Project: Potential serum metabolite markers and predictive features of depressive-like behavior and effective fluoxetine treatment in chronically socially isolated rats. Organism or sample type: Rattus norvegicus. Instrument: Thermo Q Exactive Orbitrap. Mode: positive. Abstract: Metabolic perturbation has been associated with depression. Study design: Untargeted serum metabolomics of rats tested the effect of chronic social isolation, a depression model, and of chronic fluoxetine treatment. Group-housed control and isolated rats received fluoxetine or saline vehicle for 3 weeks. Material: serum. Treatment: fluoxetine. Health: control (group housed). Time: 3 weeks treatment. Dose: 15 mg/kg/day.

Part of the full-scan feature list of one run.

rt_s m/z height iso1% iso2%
795 80.9478 5.1e4 - -
795 134.0598 4.8e4 - -
795 243.0946 4.2e4 - -
795 270.9770 4.2e4 - -
795 354.9309 4.2e4 - -
795 648.3168 3.2e4 - -
798 171.1125 3.5e4 - -
802 277.0458 3.5e5 - -
802 184.1442 1.2e5 - -
802 126.0218 7.4e4 - -
802 352.1857 5.8e4 - -
805 224.1124 3.1e5 8 -
805 246.0942 2.3e5 - -
805 338.1548 8.1e4 - -
805 302.1339 5.4e4 - -
805 81.0467 4.5e4 - -
805 151.0863 3.1e4 - -
808 668.3339 8.3e5 60 -
808 238.1543 7.5e5 - -
808 266.1590 4.5e5 - -
808 288.1910 3.7e5 12 -
808 698.3397 3.7e5 72 -
808 206.1019 1.6e5 - -
808 243.1445 1.6e5 - -
808 262.1027 1.2e5 - -
808 254.1494 8.3e4 - -
808 393.2966 5.3e4 - -
808 188.0914 4.5e4 - -
808 546.3520 4.3e4 - -
808 189.0730 4.2e4 - -
808 376.3197 2.3e4 - -
812 227.1384 3.3e5 - -
812 406.3284 2.1e4 - -
815 70.3117 4.9e5 - -
815 70.3674 2.2e5 - -
815 643.8059 1.8e5 69 -
815 810.5973 5.8e4 - -
815 250.1771 5.2e4 - -
815 760.5792 3.8e4 - -
815 123.0805 3.5e4 - -
815 232.1116 3.5e4 - -
815 787.6010 3.3e4 - -
818 474.2547 1.1e5 62 -
818 518.3207 8.6e4 28 -
818 274.1752 7.7e4 - -
818 870.4050 6.6e4 83 -
818 128.0618 2.9e4 - -
818 566.3209 2.6e4 - -
818 784.5797 2.1e4 - -
822 74.0963 1.6e6 - -
822 777.3737 1.0e6 89 -
822 88.0755 8.7e5 - -
822 788.3646 8.8e4 - -
822 238.0890 8.0e4 - -
822 100.0718 5.7e4 - -
822 238.0824 3.0e4 - -
822 62.0431 2.1e4 - -
825 101.0788 3.9e5 - -
825 227.1747 5.2e4 - -
825 100.0789 5.1e4 - -
825 107.9666 3.9e4 - -
825 268.1021 2.5e4 - -
828 104.0704 3.7e5 - -
828 182.0921 2.3e5 - -
828 83.0803 4.4e4 - -
828 251.1848 3.9e4 - -
828 100.0783 3.8e4 - -
828 206.0728 1.9e4 - -
832 125.0150 4.4e5 - -
832 160.0965 2.0e5 - -
832 240.1055 1.0e5 - -
832 98.9826 6.2e4 - -
832 152.0258 3.9e4 - -
832 122.0598 2.2e4 - -
832 71.0127 2.0e4 - -
835 70.0651 2.3e5 - -
835 187.1437 2.3e5 - -
835 358.1118 1.5e5 - -
835 124.0755 6.6e4 - -
835 236.0832 6.5e4 - -
835 673.1671 5.8e4 - -
835 392.1046 4.7e4 - -
835 140.0704 4.6e4 - -
835 103.0864 4.3e4 - -
835 83.0445 3.4e4 - -
835 178.0859 3.3e4 - -
835 117.1020 2.1e4 - -
838 296.0649 1.4e6 8 8
838 794.2950 1.0e6 28 -
838 221.0179 9.8e5 - -
838 124.9993 6.5e5 - -
838 259.1069 6.5e5 - -
838 605.1808 5.6e5 19 -
838 64.5263 5.5e5 - -
838 83.0577 5.4e5 - -
838 665.7440 5.0e5 53 -
838 537.6946 2.9e5 - -
838 140.0104 2.8e5 - -
838 166.0259 2.8e5 - -
838 553.1673 2.8e5 - -
838 408.6424 2.4e5 - -
838 571.1869 2.1e5 - -
838 83.0686 1.1e5 - -
838 443.5871 1.0e5 - -
838 141.1018 1.0e5 - -
838 70.0216 8.9e4 - -
838 83.0399 8.3e4 - -
838 166.0615 7.3e4 - -
838 64.7771 5.7e4 - -
838 352.3199 4.2e4 - -
838 218.1380 3.6e4 - -
838 129.0737 3.5e4 - -
838 165.0463 2.9e4 - -
838 238.0794 2.7e4 - -
842 258.1210 7.1e5 - -
842 84.0572 7.0e5 5 -
842 84.0806 6.6e5 - -
842 130.1588 4.6e5 - -
842 258.1320 2.4e5 - -
842 60.0446 2.4e5 - -
842 83.0567 2.1e5 - -
842 220.0882 1.7e5 - -
842 280.1073 1.6e5 - -
842 442.6358 1.5e5 - -
842 317.1576 1.4e5 - -
842 213.1593 1.3e5 - -
842 185.1281 1.3e5 - -
842 284.1057 1.3e5 - -
842 358.0338 1.3e5 - -
842 238.0862 8.4e4 - -
842 356.3511 6.4e4 - -
842 759.5703 5.9e4 - -
842 595.1521 5.4e4 - -
842 811.6004 5.3e4 - -
842 241.0814 2.6e4 - -
845 74.0963 1.5e6 - -
845 123.0852 1.4e6 - -
845 231.1697 7.5e5 - -
845 74.0599 5.0e5 - -
845 348.0783 4.3e5 - -
845 663.3180 7.2e4 - -
845 239.0965 5.9e4 - -
845 622.1710 5.9e4 - -
845 365.0683 5.4e4 - -
845 416.0654 5.3e4 - -
845 173.1282 5.0e4 - -
845 216.1225 4.3e4 - -
845 204.1228 2.5e4 - -
848 144.9818 7.0e5 - -
848 83.0687 8.4e4 - -
848 147.1124 5.3e4 - -
848 176.1026 2.2e4 - -
848 808.5800 2.2e4 - -
851 83.0577 4.5e5 - -
855 239.0690 1.5e5 - -
855 713.8418 1.4e5 69 -
855 248.1386 1.1e5 - -
855 254.1494 6.2e4 - -
855 161.1280 5.5e4 - -
855 229.1652 3.0e4 - -
858 213.9824 2.0e4 - -
861 86.0233 2.5e4 - -
865 144.9818 8.0e5 - -
865 104.0704 3.5e5 - -
865 251.1106 2.4e5 - -
865 239.1382 3.1e4 - -
865 238.0823 2.6e4 - -
865 206.0727 2.4e4 - -
865 243.9409 2.0e4 - -
868 84.0806 7.5e5 - -
868 296.1266 1.6e5 - -
868 133.1333 1.5e5 - -
868 393.2964 7.4e4 26 -
868 81.0475 4.2e4 - -
868 270.9770 3.5e4 - -
868 413.2648 3.2e4 - -
868 254.0934 3.1e4 - -
868 510.3531 2.1e4 - -
868 222.1484 2.0e4 - -
871 187.1437 4.7e5 9 -
871 253.1993 1.0e5 - -
871 227.1748 7.6e4 - -
871 209.1260 4.6e4 - -
874 142.1224 8.4e4 - -
874 250.1770 6.1e4 - -
874 80.9478 5.0e4 - -
874 83.0402 4.6e4 - -
874 107.9666 4.3e4 - -
874 242.0750 3.5e4 - -
874 545.3409 2.3e4 - -
874 269.2102 2.2e4 - -
878 105.0421 1.1e6 - -
878 144.9818 7.8e5 - -
878 74.0599 5.0e5 - -
878 130.1588 4.9e5 - -
878 84.0572 4.8e5 - -
878 60.0558 4.5e5 - -
878 141.1132 4.4e5 - -
878 255.1331 2.7e5 14 -
878 70.0651 1.9e5 - -
